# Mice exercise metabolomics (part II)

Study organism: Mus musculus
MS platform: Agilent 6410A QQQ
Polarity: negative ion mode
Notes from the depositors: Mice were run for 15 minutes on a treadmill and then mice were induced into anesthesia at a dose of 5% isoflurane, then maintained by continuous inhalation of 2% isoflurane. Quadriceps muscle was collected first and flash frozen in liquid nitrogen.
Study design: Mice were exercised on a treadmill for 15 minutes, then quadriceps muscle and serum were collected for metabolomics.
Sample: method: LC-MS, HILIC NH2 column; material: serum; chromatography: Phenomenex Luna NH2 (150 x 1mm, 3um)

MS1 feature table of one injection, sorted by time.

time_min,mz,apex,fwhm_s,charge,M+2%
7.12,271.155,7.6e2,8,-,-
7.14,365.034,8.1e2,38,-,-
7.17,271.089,1.1e3,7,-,-
7.17,331.097,9.2e2,8,-,-
7.19,316.068,7.8e2,15,-,-
7.21,180.993,1.2e3,8,-,-
7.22,280.986,1.4e3,26,-,-
7.22,209.070,1.3e3,83,-,-
7.22,326.034,9.4e2,19,-,-
7.22,380.977,9.0e2,52,-,-
7.24,339.036,1.7e3,78,-,-
7.24,288.073,8.9e2,15,-,-
7.24,174.959,8.4e2,16,-,-
7.26,330.921,1.6e3,64,-,-
7.26,194.909,1.4e3,20,-,-
7.26,271.088,1.4e3,28,-,-
7.26,225.081,8.6e2,9,-,-
7.29,250.045,1.2e3,29,-,-
7.31,177.045,1.4e3,16,-,-
7.31,251.040,7.8e2,16,-,-
7.36,250.040,1.3e3,10,-,-
7.37,544.967,8.6e2,53,-,-
7.37,327.024,8.5e2,7,-,-
7.39,241.219,1.1e3,78,-,-
7.42,136.938,8.8e2,40,-,-
7.42,594.963,8.4e2,119,-,-
7.42,174.956,8.3e2,42,-,-
7.44,225.086,1.0e3,8,-,-
7.44,644.963,9.6e2,44,-,-
7.46,345.092,1.7e3,52,-,-
7.46,159.849,7.6e2,16,-,-
7.47,194.990,1.0e3,37,-,-
7.49,288.910,1.7e3,18,-,-
7.49,261.136,1.1e3,21,-,-
7.49,494.971,8.2e2,38,-,-
7.52,136.894,9.7e2,32,-,-
7.52,275.110,8.2e2,30,-,-
7.54,121.032,1.1e3,22,-,-
7.56,263.057,2.3e3,29,1,-
7.56,261.131,9.5e2,9,-,-
7.56,649.076,8.8e2,26,-,-
7.59,331.104,9.0e2,12,-,-
7.61,280.985,1.3e3,36,-,-
7.62,225.081,9.7e2,15,-,-
7.62,444.978,8.5e2,74,-,-
7.64,256.238,1.8e3,37,-,-
7.64,325.022,1.6e3,27,-,-
7.64,250.042,1.1e3,21,-,-
7.64,234.926,8.8e2,17,-,-
7.66,262.064,9.2e2,34,-,-
7.66,744.954,9.0e2,145,-,-
7.66,347.095,8.0e2,4,-,-
7.69,209.936,1.2e3,64,-,-
7.69,705.996,8.1e2,32,-,-
7.71,271.086,1.4e3,48,-,-
7.71,235.185,1.2e3,16,-,-
7.71,241.217,9.5e2,7,-,-
7.72,391.286,2.1e3,11,-,-
7.74,230.991,1.4e3,17,-,-
7.74,427.262,1.0e3,10,-,-
7.74,727.996,9.4e2,39,-,-
7.76,336.899,7.6e2,44,-,-
7.79,344.983,9.7e2,4,-,-
7.82,286.104,9.5e2,46,-,-
7.82,225.083,8.3e2,18,-,-
7.82,380.972,7.7e2,8,-,-
7.84,225.079,1.0e3,26,-,-
7.84,250.984,9.1e2,25,-,-
7.84,235.185,8.3e2,8,-,-
7.84,314.909,7.8e2,34,-,-
7.87,230.987,1.5e3,42,-,-
7.87,211.064,1.0e3,21,-,-
7.87,327.015,8.0e2,8,-,-
7.89,136.939,9.4e2,12,-,-
7.89,233.925,8.8e2,39,-,-
7.89,327.028,8.6e2,10,-,-
7.91,347.089,8.2e2,7,-,-
7.94,263.056,2.4e3,41,-,-
7.94,276.054,1.2e3,14,-,-
7.96,177.043,1.6e3,40,-,-
7.96,365.032,8.3e2,39,-,-
7.97,160.843,1.4e3,39,-,-
7.97,326.030,1.1e3,63,-,-
7.99,129.093,1.2e3,39,-,-
7.99,136.894,1.1e3,20,-,-
7.99,330.977,1.1e3,44,-,-
8.01,274.054,2.6e3,102,-,-
8.01,288.911,1.5e3,37,-,-
8.02,180.992,1.5e3,55,-,-
8.04,228.162,1.6e3,10,-,-
8.04,276.050,1.0e3,7,-,-
8.06,199.171,1.2e3,23,-,-
8.06,250.042,1.1e3,12,-,-
8.06,314.906,8.8e2,29,-,-
8.07,880.022,9.0e2,46,-,-
8.11,136.894,1.3e3,16,-,-
8.11,192.071,7.7e2,14,-,-
8.16,134.896,2.5e3,105,-,-
8.16,125.045,1.7e3,38,-,-
8.17,199.808,1.2e3,7,-,-
8.17,241.218,1.0e3,35,-,-
8.19,162.840,1.4e3,49,-,-
8.19,330.980,1.1e3,17,-,-
8.19,347.090,9.4e2,17,-,-
8.22,194.990,8.3e2,29,-,-
8.22,388.818,8.2e2,48,-,-
8.22,694.961,7.8e2,18,-,-
8.24,280.984,1.3e3,18,-,-
8.24,330.083,1.3e3,58,-,-
8.24,262.064,9.3e2,20,-,-
8.24,644.961,8.5e2,57,-,-
8.24,380.978,8.2e2,15,-,-
8.24,251.042,8.0e2,15,-,-
8.24,161.844,7.6e2,43,-,-
8.26,325.022,1.9e3,32,-,-
8.26,345.090,1.5e3,20,-,-
8.26,806.990,1.0e3,141,-,-
8.26,594.962,9.5e2,69,-,-
8.27,256.237,1.6e3,20,-,-
8.27,288.912,1.4e3,11,-,-
8.27,316.065,1.3e3,62,-,-
8.27,234.925,8.0e2,8,-,-
8.29,195.813,2.0e3,119,-,-
8.29,250.041,1.2e3,8,-,-
8.29,161.011,1.0e3,43,-,-
8.29,136.937,9.5e2,15,-,-
8.31,248.045,2.4e3,27,-,-
8.32,276.055,1.1e3,15,-,-
8.34,544.969,8.3e2,51,-,-
8.36,141.026,1.9e3,5,-,-
8.36,177.050,1.5e3,5,-,-
8.36,194.916,1.1e3,5,-,-
8.36,286.112,7.7e2,5,-,-
8.37,59.021,1.7e3,5,-,-
8.37,694.967,8.9e2,5,-,-
8.39,263.066,2.3e3,5,-,-
8.39,115.084,1.7e3,5,-,-
8.39,199.814,9.8e2,5,-,-
8.39,162.848,9.7e2,5,-,-
8.39,209.944,7.9e2,5,-,-
8.41,197.816,2.2e3,5,-,-
8.41,417.080,1.7e3,7,1,-
8.41,288.075,7.8e2,8,-,-
8.42,394.983,7.7e2,19,-,-
8.44,649.072,8.4e2,13,-,-
8.46,1033.988,1.3e3,73,-,-
8.46,225.083,1.0e3,7,-,-
8.46,162.839,9.1e2,7,-,-
8.46,330.984,8.5e2,9,-,-
8.47,274.052,2.4e3,12,-,-
8.49,143.109,2.0e3,180,-,-
8.49,209.068,9.9e2,14,-,-
8.49,694.957,7.9e2,27,-,-
8.51,115.078,1.9e3,255,-,-
8.51,284.270,1.1e3,27,-,-
8.51,129.091,9.7e2,7,-,-
8.52,444.975,8.1e2,15,-,-
8.54,160.842,1.0e3,11,-,-
8.54,159.845,8.9e2,7,-,-
8.54,314.903,7.9e2,8,-,-
8.56,327.025,8.8e2,17,-,-
8.57,125.045,1.6e3,50,-,-
8.57,214.147,1.3e3,13,-,-
8.57,380.978,8.3e2,51,-,-
8.59,271.087,1.5e3,109,-,-
8.59,121.031,1.3e3,12,-,-
8.59,347.091,8.1e2,11,1,-
8.61,345.093,1.8e3,13,-,-
8.62,211.067,1.0e3,25,-,-
8.64,176.047,2.6e3,72,-,-
8.64,327.020,1.1e3,33,-,-
8.64,161.844,8.6e2,15,-,-
8.66,173.958,8.7e2,24,-,-
8.67,250.045,1.2e3,8,-,-
8.69,180.991,1.3e3,101,-,-
8.69,209.071,1.1e3,12,-,-
8.69,288.073,8.4e2,9,-,-
8.71,330.980,1.1e3,10,-,-
8.71,341.033,7.6e2,8,-,-
8.72,233.927,8.9e2,41,-,-
8.74,130.994,1.5e3,70,-,-
8.74,326.033,1.1e3,17,-,-
8.74,317.093,9.4e2,6,-,-
8.76,288.069,8.5e2,12,-,-
8.79,280.986,1.1e3,13,-,-
8.79,161.012,9.1e2,36,-,-
8.79,225.083,8.3e2,28,-,-
8.79,135.973,8.0e2,28,-,-
8.81,316.064,1.4e3,62,-,-
8.81,194.908,1.2e3,30,-,-
8.81,161.844,9.5e2,25,-,-
8.82,199.808,1.5e3,17,-,-
8.84,162.842,1.4e3,34,-,-
8.84,121.031,1.3e3,51,-,-
8.84,326.028,9.9e2,12,-,-
8.84,277.055,8.3e2,26,-,-
8.84,286.105,8.3e2,56,-,-
8.86,417.074,1.9e3,126,-,-
8.86,329.098,1.4e3,16,-,-
8.86,250.983,9.2e2,30,-,-
